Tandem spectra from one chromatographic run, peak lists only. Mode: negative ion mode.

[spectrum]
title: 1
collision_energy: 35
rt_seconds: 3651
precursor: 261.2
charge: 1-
MZ	RelativeIntensity
243.2	1000

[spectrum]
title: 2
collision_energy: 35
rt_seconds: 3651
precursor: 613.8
MZ	RelativeIntensity
199.1	352
207.0	260
223.0	121
255.0	128
290.9	323
311.1	418
330.0	81
341.1	144
344.2	135
375.9	208
388.4	94
398.9	193
455.3	142
469.0	154
481.6	101
485.3	148
497.4	131
508.2	237
515.3	115
516.1	107
518.2	182
527.3	108
542.4	246
550.9	330
553.6	83
554.6	183
565.9	326
567.0	231
569.2	254
578.1	290
584.0	1000
587.4	150
593.7	645
594.3	394
595.2	302
596.2	248

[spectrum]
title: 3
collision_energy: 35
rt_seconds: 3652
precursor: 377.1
MZ	RelativeIntensity
161.1	59
215.1	60
259.0	43
331.2	79
332.9	95
341.2	1000
343.3	109
358.4	58
359.2	126

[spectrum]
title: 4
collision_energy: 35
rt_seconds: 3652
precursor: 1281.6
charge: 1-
MZ	RelativeIntensity
970.5	72
980.2	52
1118.8	121
1214.0	64
1233.6	1000
1236.2	128
1245.4	178
1263.6	98

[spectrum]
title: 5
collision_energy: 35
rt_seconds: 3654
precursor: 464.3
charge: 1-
MZ	RelativeIntensity
384.4	58
402.5	1000
403.4	65
407.1	62
420.5	159
422.0	42
428.2	245
436.3	120
445.8	96
446.5	359
447.6	65

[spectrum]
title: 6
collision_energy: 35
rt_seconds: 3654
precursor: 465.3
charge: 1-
MZ	RelativeIntensity
215.1	47
226.8	154
245.2	90
263.3	195
297.5	110
307.4	48
315.6	63
329.2	86
340.3	79
343.0	94
348.2	102
349.9	46
357.2	112
369.2	60
375.5	63
378.1	62
382.3	42
392.1	108
393.9	43
398.0	68
399.6	147
401.3	254
402.5	445
403.5	1000
404.5	135
418.8	404
419.7	100
421.5	248
427.1	69
428.5	97
429.5	67
430.3	170
447.0	971
447.9	42
456.1	88

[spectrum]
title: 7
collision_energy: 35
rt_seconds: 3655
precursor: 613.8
MZ	RelativeIntensity
270.9	290
282.8	184
324.2	132
347.3	226
362.9	101
381.3	329
413.3	103
436.1	718
450.0	230
486.3	279
493.6	231
497.5	154
516.2	64
517.6	292
535.7	125
538.4	253
544.1	88
545.5	641
550.1	131
550.9	56
552.6	302
555.8	223
567.2	1000
567.8	161
569.5	116
572.2	454
573.1	86
587.1	229
593.9	235
595.3	592
596.2	513
604.0	327
605.4	86
613.7	290

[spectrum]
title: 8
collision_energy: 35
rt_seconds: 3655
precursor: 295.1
MZ	RelativeIntensity
101.0	228
101.9	56
113.0	236
114.9	224
124.9	58
127.0	174
131.1	162
133.1	58
139.0	61
143.1	105
151.0	208
160.9	381
175.1	164
187.1	77
199.1	202
205.1	135
206.9	125
209.2	143
215.1	55
217.1	68
220.9	88
223.3	100
231.1	87
233.3	178
235.1	150
238.9	97
249.0	168
251.2	424
258.9	227
259.7	94
265.2	56
267.2	207
276.6	59
277.3	1000
278.9	172
280.9	66

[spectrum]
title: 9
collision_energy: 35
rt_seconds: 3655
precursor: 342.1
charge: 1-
MZ	RelativeIntensity
114.0	143
119.0	54
126.0	118
131.1	93
132.2	79
144.0	164
153.0	42
160.6	53
161.9	84
179.1	1000
180.1	312
199.1	61
217.0	80
245.9	41
256.1	63
257.1	70
278.9	176
281.2	151
281.9	114
284.3	82
296.0	147
297.2	101
298.7	77
304.1	447
305.3	55
323.4	709
324.2	227
325.1	222
326.4	92
327.9	92

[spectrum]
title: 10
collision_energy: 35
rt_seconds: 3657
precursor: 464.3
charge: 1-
MZ	RelativeIntensity
291.3	48
328.9	117
342.1	41
347.0	78
349.2	148
351.3	54
375.4	44
385.4	83
387.4	41
402.4	622
403.5	1000
405.2	83
407.2	72
419.2	269
420.5	47
421.4	310
422.2	223
430.4	130
433.9	44
446.7	107
447.4	227
448.1	49

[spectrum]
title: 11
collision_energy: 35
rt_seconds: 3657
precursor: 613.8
MZ	RelativeIntensity
202.8	217
293.2	201
303.4	479
315.0	424
341.3	362
376.2	251
411.3	213
427.1	170
450.1	1000
454.0	208
485.6	221
494.0	389
503.6	614
517.3	588
523.1	206
524.5	95
527.3	311
528.1	160
530.2	339
533.5	474
547.9	207
566.5	200
567.7	333
569.5	756
570.2	224
571.7	145
575.1	236
576.2	211
577.4	148
578.1	521
582.9	277
595.6	798
596.5	985
597.2	307

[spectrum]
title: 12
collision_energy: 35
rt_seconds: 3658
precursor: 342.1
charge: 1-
MZ	RelativeIntensity
101.0	171
113.0	153
119.0	205
124.9	67
131.0	120
143.0	215
148.9	67
152.0	56
160.1	64
161.9	43
178.8	575
180.1	308
199.0	132
220.1	83
229.9	167
243.1	71
245.1	48
246.0	52
250.0	147
264.5	263
270.2	70
280.5	45
282.1	136
296.1	86
297.3	171
298.2	139
303.9	72
305.2	93
306.2	102
312.1	79
314.1	55
323.3	1000
324.4	760
325.4	296
326.1	55
328.4	47

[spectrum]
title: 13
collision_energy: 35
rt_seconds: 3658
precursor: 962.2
MZ	RelativeIntensity
871.9	224
944.2	1000

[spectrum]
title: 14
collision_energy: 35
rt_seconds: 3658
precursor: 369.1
MZ	RelativeIntensity
323.2	1000
325.1	182
350.5	187
351.2	405

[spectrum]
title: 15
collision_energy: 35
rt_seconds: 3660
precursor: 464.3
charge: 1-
MZ	RelativeIntensity
203.3	42
259.2	40
327.2	54
329.1	57
353.3	100
371.3	53
375.1	146
385.4	76
388.9	97
396.2	62
402.0	638
403.4	1000
406.9	206
407.5	70
411.3	72
419.0	55
419.7	153
421.1	679
421.8	100
428.2	57
429.1	667
430.0	119
436.6	105
447.2	784
448.5	54

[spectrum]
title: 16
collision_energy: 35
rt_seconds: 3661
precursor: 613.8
MZ	RelativeIntensity
199.2	239
223.1	169
295.2	150
313.2	159
332.2	404
411.1	183
430.1	132
433.1	404
449.3	54
456.4	290
465.2	277
495.0	241
516.9	195
521.5	251
522.9	380
524.5	350
525.4	484
526.4	113
535.1	677
536.0	499
537.0	77
539.8	118
544.3	168
555.7	248
566.0	127
567.8	1000
569.5	209
577.5	561
578.2	556
585.1	469
595.2	900
595.9	611
599.9	256

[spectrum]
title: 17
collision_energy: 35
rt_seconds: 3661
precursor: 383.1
MZ	RelativeIntensity
221.0	51
293.2	125
323.1	409
336.8	77
337.4	48
339.1	85
341.1	1000
347.3	48
365.2	157

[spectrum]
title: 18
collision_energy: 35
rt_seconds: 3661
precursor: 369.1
MZ	RelativeIntensity
323.2	1000
325.3	56
333.0	73
341.2	130
350.2	151
351.3	392
353.3	56

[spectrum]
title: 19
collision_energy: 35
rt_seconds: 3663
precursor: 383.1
MZ	RelativeIntensity
262.9	54
293.0	57
311.2	52
323.2	478
337.1	135
339.2	95
341.2	1000
347.1	70
364.7	84
365.4	188

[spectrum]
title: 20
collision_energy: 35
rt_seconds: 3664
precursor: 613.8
MZ	RelativeIntensity
244.4	340
247.1	134
341.3	97
356.1	47
357.4	161
386.2	104
387.3	104
395.2	88
405.3	222
407.4	428
424.9	126
463.7	204
477.2	242
499.4	238
517.2	161
521.0	149
524.4	90
525.5	213
544.2	136
545.6	352
552.0	220
557.4	298
561.5	61
567.2	709
568.4	388
570.4	137
583.4	827
590.8	184
595.2	1000
596.0	291
596.8	591
604.1	99

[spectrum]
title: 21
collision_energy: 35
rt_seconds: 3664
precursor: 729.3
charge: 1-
MZ	RelativeIntensity
521.3	287
571.4	46
683.2	1000
685.4	41
706.1	78
711.6	69

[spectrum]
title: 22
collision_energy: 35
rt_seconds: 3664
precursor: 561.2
MZ	RelativeIntensity
184.2	157
243.3	258
300.3	280
307.7	101
380.2	127
385.4	113
387.7	533
399.6	141
431.0	489
460.7	180
469.5	373
470.2	176
471.2	234
472.9	391
486.8	374
496.7	499
498.3	154
501.3	397
502.5	240
515.3	1000
516.5	104
525.4	524
542.6	350
543.2	995
544.1	275

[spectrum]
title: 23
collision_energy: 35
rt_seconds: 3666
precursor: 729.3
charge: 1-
MZ	RelativeIntensity
521.4	579
683.1	1000

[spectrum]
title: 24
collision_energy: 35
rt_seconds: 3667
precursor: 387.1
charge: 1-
MZ	RelativeIntensity
341.1	1000
351.2	83
368.2	43
369.2	128

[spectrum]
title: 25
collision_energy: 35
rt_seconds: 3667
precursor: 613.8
MZ	RelativeIntensity
321.0	96
325.4	796
350.0	329
354.1	231
358.8	183
381.3	112
383.2	451
407.1	211
411.7	309
413.6	112
432.9	132
449.2	125
470.0	756
503.5	355
507.4	73
517.3	545
519.0	1000
526.2	415
528.9	163
535.3	161
546.2	126
549.2	128
553.2	235
567.6	450
570.0	389
575.3	551
578.3	452
581.9	151
590.0	221
591.0	886
595.4	723
596.2	366

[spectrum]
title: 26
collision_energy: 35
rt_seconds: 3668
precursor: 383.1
MZ	RelativeIntensity
178.9	53
293.2	117
311.2	49
323.2	326
337.1	82
341.3	1000
364.5	41
365.2	88

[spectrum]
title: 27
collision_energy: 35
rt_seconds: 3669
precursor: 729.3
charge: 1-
MZ	RelativeIntensity
521.4	558
683.1	1000

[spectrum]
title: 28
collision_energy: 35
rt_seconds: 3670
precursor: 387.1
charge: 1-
MZ	RelativeIntensity
341.2	1000
351.2	83
368.6	72
369.4	116

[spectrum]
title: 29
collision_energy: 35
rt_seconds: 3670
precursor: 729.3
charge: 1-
MZ	RelativeIntensity
480.5	53
521.4	236
522.4	391
640.1	48
683.2	1000
684.2	819
685.8	49
712.3	47

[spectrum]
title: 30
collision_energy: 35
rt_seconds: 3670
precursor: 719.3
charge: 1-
MZ	RelativeIntensity
479.5	90
521.4	1000

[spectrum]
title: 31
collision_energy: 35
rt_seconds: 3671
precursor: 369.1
MZ	RelativeIntensity
323.2	1000
325.1	78
333.5	68
341.3	95
350.5	113
351.2	353

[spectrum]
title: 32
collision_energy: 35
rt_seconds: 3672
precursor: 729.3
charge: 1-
MZ	RelativeIntensity
479.3	60
480.3	45
521.4	391
522.4	261
683.1	885
684.2	1000

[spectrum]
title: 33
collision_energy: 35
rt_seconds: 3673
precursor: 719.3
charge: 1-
MZ	RelativeIntensity
479.5	92
521.4	1000

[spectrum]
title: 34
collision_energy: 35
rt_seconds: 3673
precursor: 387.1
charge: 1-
MZ	RelativeIntensity
341.2	1000
351.2	89
369.0	169

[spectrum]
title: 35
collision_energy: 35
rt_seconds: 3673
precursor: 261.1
MZ	RelativeIntensity
243.1	1000

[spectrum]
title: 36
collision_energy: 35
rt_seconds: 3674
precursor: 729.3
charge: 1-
MZ	RelativeIntensity
509.4	62
521.4	144
522.4	444
523.3	113
683.1	90
684.3	812
685.2	1000
693.5	47
712.9	113

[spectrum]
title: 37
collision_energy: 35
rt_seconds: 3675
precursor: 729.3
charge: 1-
MZ	RelativeIntensity
479.6	46
480.5	59
521.3	276
522.4	456
683.1	975
684.1	1000
712.2	43

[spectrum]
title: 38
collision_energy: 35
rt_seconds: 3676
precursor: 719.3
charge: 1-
MZ	RelativeIntensity
479.4	45
521.3	1000

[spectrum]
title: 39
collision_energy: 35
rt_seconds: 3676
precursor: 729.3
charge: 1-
MZ	RelativeIntensity
259.5	60
361.0	43
480.9	49
521.3	117
522.3	281
523.4	281
561.3	46
564.3	47
624.2	62
684.1	990
685.3	1000
695.4	95
707.4	52

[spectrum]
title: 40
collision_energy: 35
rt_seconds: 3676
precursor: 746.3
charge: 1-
MZ	RelativeIntensity
565.9	83
592.2	358
607.6	62
632.2	147
642.7	261
648.8	75
699.8	250
701.0	464
701.9	1000
704.6	75
705.8	327
710.4	367
714.7	119
728.0	805
731.1	578

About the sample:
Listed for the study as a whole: food metagenome, blank sample
MS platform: LTQ-FT (Thermo Fisher Scientific)
Sample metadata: food: Lactic acid bacteria beverages; organism: food metagenome
Dataset: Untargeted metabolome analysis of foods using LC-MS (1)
